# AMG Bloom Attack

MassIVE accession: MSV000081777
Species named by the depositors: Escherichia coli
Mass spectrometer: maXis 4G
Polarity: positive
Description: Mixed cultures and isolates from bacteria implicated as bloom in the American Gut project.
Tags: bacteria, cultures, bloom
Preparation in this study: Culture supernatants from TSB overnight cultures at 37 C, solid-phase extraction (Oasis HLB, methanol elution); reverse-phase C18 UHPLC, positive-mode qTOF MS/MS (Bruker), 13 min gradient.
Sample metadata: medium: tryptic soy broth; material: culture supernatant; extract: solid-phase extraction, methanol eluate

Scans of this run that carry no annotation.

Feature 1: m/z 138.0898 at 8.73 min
strong (>30%): 138.093
medium (5-30%): 122.072 121.055 121.029 81.930 80.942
weak (<5%): 97.066

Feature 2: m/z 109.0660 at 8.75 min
strong (>30%): 109.066
medium (5-30%): 106.005 96.997 93.036 87.996 83.055
weak (<5%): 92.037 81.062 78.989

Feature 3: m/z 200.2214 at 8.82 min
strong (>30%): 200.220
medium (5-30%): 171.056 160.998 158.942 153.090 122.085 86.080
weak (<5%): 132.981

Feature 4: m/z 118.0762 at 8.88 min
strong (>30%): 118.073
medium (5-30%): 76.926

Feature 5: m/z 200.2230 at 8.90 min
strong (>30%): 200.219
medium (5-30%): 185.070 184.123 174.088 161.099 157.130 154.063 153.074 143.130 135.952 108.069
weak (<5%): 160.894

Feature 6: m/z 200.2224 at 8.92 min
strong (>30%): 200.222
medium (5-30%): 177.942 162.950 158.083 131.040 128.133 98.054 96.928 85.094 80.942

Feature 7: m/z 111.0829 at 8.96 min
strong (>30%): 111.082 106.006 97.002
medium (5-30%): 107.001 106.085 98.997 97.998 87.997 87.982
weak (<5%): 101.013

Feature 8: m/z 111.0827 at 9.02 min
strong (>30%): 111.083 106.005 97.003
medium (5-30%): 88.995 87.998

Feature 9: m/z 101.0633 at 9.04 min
strong (>30%): 101.062
medium (5-30%): 97.003

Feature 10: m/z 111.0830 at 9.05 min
strong (>30%): 111.083 106.006 97.001
medium (5-30%): 107.004 99.001 98.003 87.997 82.058
weak (<5%): 100.999 87.975

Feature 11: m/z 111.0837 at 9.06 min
strong (>30%): 111.083 106.007 97.002 87.999
medium (5-30%): 109.019 100.003 97.999 97.977

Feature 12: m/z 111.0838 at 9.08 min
strong (>30%): 111.083 106.007 97.002 87.997
medium (5-30%): 107.009 99.003 98.006 78.995

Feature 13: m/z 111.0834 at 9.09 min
strong (>30%): 111.083 106.007 97.002
medium (5-30%): 109.013 107.004 100.002 98.004 96.054 93.017 87.990 83.057

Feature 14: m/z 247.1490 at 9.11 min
strong (>30%): 124.078
medium (5-30%): 219.863 201.113 191.091 190.098 189.101 185.876 170.954 162.895 161.105 150.090 148.078 143.962 133.104 125.081 107.053 83.055 80.938

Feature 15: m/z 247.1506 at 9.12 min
strong (>30%): 124.078
medium (5-30%): 247.152 206.141 165.105 162.096 148.077 136.956 135.959 125.076 88.070
weak (<5%): 217.142 203.096 199.972 193.123 189.102 107.056 86.054 80.939

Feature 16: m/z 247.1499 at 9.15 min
strong (>30%): 124.078
medium (5-30%): 247.151 165.102 148.077 125.080
weak (<5%): 204.124 190.110 189.105 182.953 146.086 80.942

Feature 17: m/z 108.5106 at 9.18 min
strong (>30%): 83.038

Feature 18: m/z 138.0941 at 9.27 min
strong (>30%): 138.096
medium (5-30%): 121.059 116.943 106.076 80.944
weak (<5%): 135.084 122.066 98.065

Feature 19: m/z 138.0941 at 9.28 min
strong (>30%): 138.095
medium (5-30%): 122.074 121.055 120.075 83.054 79.048
weak (<5%): 136.089 120.037 110.064 96.062

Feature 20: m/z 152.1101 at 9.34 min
strong (>30%): 152.111
medium (5-30%): 141.055 136.058 135.083 134.038 124.079 111.081 111.057 110.066 109.072 95.081 90.974

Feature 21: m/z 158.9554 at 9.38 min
strong (>30%): 90.971
medium (5-30%): 143.014 118.057 104.038 99.075 87.087
weak (<5%): 117.951

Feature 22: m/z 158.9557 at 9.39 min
strong (>30%): 90.972
medium (5-30%): 148.959 146.076 132.080

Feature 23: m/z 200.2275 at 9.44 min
strong (>30%): 200.227
medium (5-30%): 159.067 140.896 133.067
weak (<5%): 138.079 114.068

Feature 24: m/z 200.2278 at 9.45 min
strong (>30%): 200.227
medium (5-30%): 173.081 162.102 160.900 160.080 103.055
weak (<5%): 147.085 96.931

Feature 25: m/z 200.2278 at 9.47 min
strong (>30%): 200.226
medium (5-30%): 190.997 184.077 183.075 183.053 154.079 132.977 82.023

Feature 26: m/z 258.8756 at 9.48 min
strong (>30%): 90.971
medium (5-30%): 257.150 257.120 216.112 214.099 199.191 192.067 190.957 190.895 188.088 187.078 184.073 175.109 156.059 111.090 107.962 91.976 90.015

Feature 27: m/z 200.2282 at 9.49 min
strong (>30%): 200.229
medium (5-30%): 186.093 184.074 172.073 162.121 152.103 128.136 99.071 86.091

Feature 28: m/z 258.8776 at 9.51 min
strong (>30%): 90.972
medium (5-30%): 257.294 257.158 241.204 241.121 239.123 220.100 205.973 200.101 198.055 196.954 191.018 178.051 174.069 160.085 117.948 115.072

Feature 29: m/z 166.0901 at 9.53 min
strong (>30%): 166.091 124.082
medium (5-30%): 148.083 83.056
weak (<5%): 149.072 149.046 139.114 137.965 135.080 125.105 125.077 125.056 124.114 124.043 123.086 123.067 84.060 84.044

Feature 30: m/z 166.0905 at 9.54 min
strong (>30%): 166.091 124.080
medium (5-30%): 149.077 125.066 124.055
weak (<5%): 126.069 123.087 123.049 108.036 83.058 80.945

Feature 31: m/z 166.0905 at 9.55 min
strong (>30%): 166.091 124.081
medium (5-30%): 148.080 125.066 84.041 83.055
weak (<5%): 147.079 120.080 110.054 84.063 83.069

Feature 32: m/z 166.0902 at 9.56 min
strong (>30%): 166.090 124.081
medium (5-30%): 125.079 84.039
weak (<5%): 148.064 138.063 123.084 123.071 108.069 81.043

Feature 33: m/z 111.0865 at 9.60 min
strong (>30%): 111.087 88.000
medium (5-30%): 109.065 109.011 106.012 97.996 97.006

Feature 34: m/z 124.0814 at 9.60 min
strong (>30%): 124.081
medium (5-30%): 83.057
weak (<5%): 108.044 107.052 106.068

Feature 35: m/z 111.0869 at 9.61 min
strong (>30%): 111.086
medium (5-30%): 106.010 83.056
weak (<5%): 97.004 96.987 93.039 87.997

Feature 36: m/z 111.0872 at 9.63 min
strong (>30%): 111.085
medium (5-30%): 106.010 98.003 97.003
weak (<5%): 107.009 88.997 88.002

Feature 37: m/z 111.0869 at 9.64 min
strong (>30%): 111.086
medium (5-30%): 97.005
weak (<5%): 106.012 87.999

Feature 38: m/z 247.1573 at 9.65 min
strong (>30%): 124.081
medium (5-30%): 201.132 190.119 181.969 175.951 163.114 148.080 122.067
weak (<5%): 190.092 150.100 135.964 97.074

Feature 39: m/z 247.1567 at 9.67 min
strong (>30%): 124.083
medium (5-30%): 219.084 207.112 205.101 199.979 191.079 190.092 189.100 150.078 148.085 144.066 107.965 82.943 80.945

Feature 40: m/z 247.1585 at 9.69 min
strong (>30%): 124.082
medium (5-30%): 247.158 245.135 221.088 206.080 205.107 204.142 203.127 190.121 176.114 137.100 136.078 125.079 120.058 117.951 107.055
weak (<5%): 189.100

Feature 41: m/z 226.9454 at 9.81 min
strong (>30%): 90.973
medium (5-30%): 184.196 158.958 132.958 125.066 111.111
weak (<5%): 188.117 184.970 181.967 181.089 181.063 165.098 148.959 116.950 114.951 97.065

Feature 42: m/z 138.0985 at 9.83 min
strong (>30%): 138.098
medium (5-30%): 121.043 120.080 110.070 109.073 98.095 97.071 96.068 94.062
weak (<5%): 95.074

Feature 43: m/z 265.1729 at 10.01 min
strong (>30%): 207.120 206.136 165.112 148.085
medium (5-30%): 265.175 208.126 166.096 124.085 107.059
weak (<5%): 207.206 125.070 84.045

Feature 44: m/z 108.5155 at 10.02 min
strong (>30%): 106.015 97.007
medium (5-30%): 105.017 98.003 97.946 96.006 88.004

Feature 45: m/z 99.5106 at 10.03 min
strong (>30%): 97.008 88.003
medium (5-30%): 98.005
weak (<5%): 74.935

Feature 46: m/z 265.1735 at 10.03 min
strong (>30%): 207.122 206.139 165.113 148.084
medium (5-30%): 258.846 222.861 213.883 189.110 177.078 166.118 166.094 142.093 125.084 124.099 124.084 107.061 101.065 83.058

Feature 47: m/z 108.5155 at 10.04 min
strong (>30%): 97.008 96.007 87.003
medium (5-30%): 106.013 105.013 104.050 99.014 95.007 88.003 86.973 86.003 82.048 77.996
weak (<5%): 104.015 98.012 78.997 76.998

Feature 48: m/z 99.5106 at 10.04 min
strong (>30%): 97.008 88.003
medium (5-30%): 98.005 96.007
weak (<5%): 87.003 78.999

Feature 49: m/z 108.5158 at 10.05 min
strong (>30%): 96.007 87.002
medium (5-30%): 106.023 105.012 98.007 97.010 95.008 90.949 86.005 77.998
weak (<5%): 107.012 100.011

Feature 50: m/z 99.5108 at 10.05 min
strong (>30%): 97.008 88.003 87.002
medium (5-30%): 98.003 97.116 96.007
weak (<5%): 89.000 88.957 79.019 78.957 74.932

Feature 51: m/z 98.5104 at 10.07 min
strong (>30%): 96.007 87.003
medium (5-30%): 97.008 90.950 88.003
weak (<5%): 95.013 88.953 87.069 77.997

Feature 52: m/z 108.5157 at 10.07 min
strong (>30%): 96.008 87.003
medium (5-30%): 105.012 95.011 86.005 77.996
weak (<5%): 95.032 90.943

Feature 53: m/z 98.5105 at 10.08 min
strong (>30%): 96.008 87.003
medium (5-30%): 97.009 77.997
weak (<5%): 95.010 90.948 88.020 88.000

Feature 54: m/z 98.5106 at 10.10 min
strong (>30%): 96.008 87.002
medium (5-30%): 97.009 77.998
weak (<5%): 90.947 88.001

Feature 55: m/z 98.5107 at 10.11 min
strong (>30%): 96.008 87.003
medium (5-30%): 97.008 95.009 90.947 77.999

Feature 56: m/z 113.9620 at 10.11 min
strong (>30%): 113.962 90.947
medium (5-30%): 108.957 100.942
weak (<5%): 110.963

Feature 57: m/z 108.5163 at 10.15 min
strong (>30%): 96.008 87.003
medium (5-30%): 105.014 95.010 77.998
weak (<5%): 99.947 86.004

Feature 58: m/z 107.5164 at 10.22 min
strong (>30%): 96.008 95.011 87.003 86.007
medium (5-30%): 105.937 105.013 104.866 104.011 100.929 98.011 97.025 96.105 90.944 88.928 86.047 77.002

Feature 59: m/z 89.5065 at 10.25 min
strong (>30%): 87.004
medium (5-30%): 77.998
weak (<5%): 86.007

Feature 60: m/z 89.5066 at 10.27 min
strong (>30%): 87.003
medium (5-30%): 77.998
weak (<5%): 86.007

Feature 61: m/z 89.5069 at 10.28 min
strong (>30%): 87.004
medium (5-30%): 77.999
weak (<5%): 86.006

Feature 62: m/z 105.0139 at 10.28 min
strong (>30%): 103.054 81.032 79.053 77.034
medium (5-30%): 100.941 99.025 90.017

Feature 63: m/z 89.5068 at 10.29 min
strong (>30%): 87.004
medium (5-30%): 86.006 77.998

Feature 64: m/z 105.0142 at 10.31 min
strong (>30%): 103.051 79.053
medium (5-30%): 95.957 90.951 87.947

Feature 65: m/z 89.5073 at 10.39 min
strong (>30%): 87.004
weak (<5%): 86.007 77.998

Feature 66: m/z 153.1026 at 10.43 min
strong (>30%): 153.104
medium (5-30%): 149.986 149.961 135.090 135.064 134.943 133.954 131.970 124.095 123.090 120.068 116.983 113.960 111.969 110.060 108.955 107.957 107.061

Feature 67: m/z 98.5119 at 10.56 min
strong (>30%): 96.010 87.003
medium (5-30%): 86.001 78.002
weak (<5%): 90.948

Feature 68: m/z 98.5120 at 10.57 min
strong (>30%): 96.009 87.003
medium (5-30%): 95.991 95.012 88.000 87.112 87.067 86.006

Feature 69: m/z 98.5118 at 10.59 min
strong (>30%): 96.010 87.004
medium (5-30%): 86.990 86.005 77.998
weak (<5%): 90.942

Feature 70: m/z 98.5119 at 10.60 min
strong (>30%): 96.009 87.004
medium (5-30%): 80.974 78.000

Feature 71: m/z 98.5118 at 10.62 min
strong (>30%): 96.009 87.004
medium (5-30%): 95.007 78.991

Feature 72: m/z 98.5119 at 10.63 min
strong (>30%): 96.009 87.005
medium (5-30%): 78.000
weak (<5%): 96.035

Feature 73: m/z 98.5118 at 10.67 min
strong (>30%): 96.011 87.002
weak (<5%): 95.892

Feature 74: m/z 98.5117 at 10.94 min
strong (>30%): 96.008 87.004
medium (5-30%): 96.062 95.908 90.947
